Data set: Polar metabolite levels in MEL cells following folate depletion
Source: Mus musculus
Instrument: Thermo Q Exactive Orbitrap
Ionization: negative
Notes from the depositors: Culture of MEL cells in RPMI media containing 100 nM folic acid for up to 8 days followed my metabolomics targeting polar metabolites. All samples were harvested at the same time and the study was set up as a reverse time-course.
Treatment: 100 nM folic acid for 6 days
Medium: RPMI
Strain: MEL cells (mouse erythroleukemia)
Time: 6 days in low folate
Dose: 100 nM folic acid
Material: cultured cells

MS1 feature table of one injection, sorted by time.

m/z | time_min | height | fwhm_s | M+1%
391.007 | 3.21 | 3.4e4 | 6 | -
225.150 | 3.21 | 3.0e4 | 67 | -
173.046 | 3.24 | 3.1e5 | 18 | -
127.030 | 3.26 | 3.6e5 | 13 | -
131.035 | 3.26 | 1.0e5 | 37 | -
317.116 | 3.26 | 3.7e4 | 18 | -
213.114 | 3.26 | 2.7e4 | 29 | -
379.054 | 3.26 | 2.6e4 | 12 | -
237.150 | 3.26 | 2.5e4 | 15 | -
220.937 | 3.29 | 7.8e4 | 150 | -
146.029 | 3.29 | 5.6e4 | 19 | -
328.926 | 3.29 | 2.6e4 | 21 | -
125.901 | 3.31 | 3.8e4 | 23 | -
132.049 | 3.31 | 2.5e4 | 26 | -
130.015 | 3.34 | 2.1e5 | 13 | -
321.212 | 3.34 | 5.7e4 | 208 | -
209.031 | 3.34 | 3.6e4 | 72 | -
144.976 | 3.36 | 3.1e5 | 12 | -
176.039 | 3.36 | 2.1e5 | 23 | -
219.941 | 3.36 | 2.5e4 | 29 | -
257.031 | 3.39 | 1.4e5 | 15 | -
195.906 | 3.39 | 5.3e4 | 113 | -
349.243 | 3.39 | 4.3e4 | 140 | -
201.125 | 3.39 | 4.2e4 | 28 | -
174.013 | 3.39 | 2.9e4 | 28 | -
142.999 | 3.39 | 2.8e4 | 10 | -
132.930 | 3.41 | 8.7e4 | 117 | -
241.073 | 3.41 | 2.5e4 | 50 | -
130.932 | 3.43 | 1.8e5 | 120 | -
152.987 | 3.43 | 5.2e4 | 12 | -
460.332 | 3.43 | 3.1e4 | 123 | -
313.176 | 3.43 | 2.6e4 | 21 | -
169.000 | 3.46 | 3.9e4 | 13 | -
162.013 | 3.46 | 3.0e4 | 13 | -
166.015 | 3.46 | 2.5e4 | 7 | -
353.344 | 3.46 | 2.4e4 | 19 | -
116.935 | 3.48 | 9.9e4 | 142 | -
220.029 | 3.48 | 5.5e4 | 21 | -
206.951 | 3.48 | 4.5e4 | 207 | -
90.028 | 3.48 | 3.3e4 | 43 | -
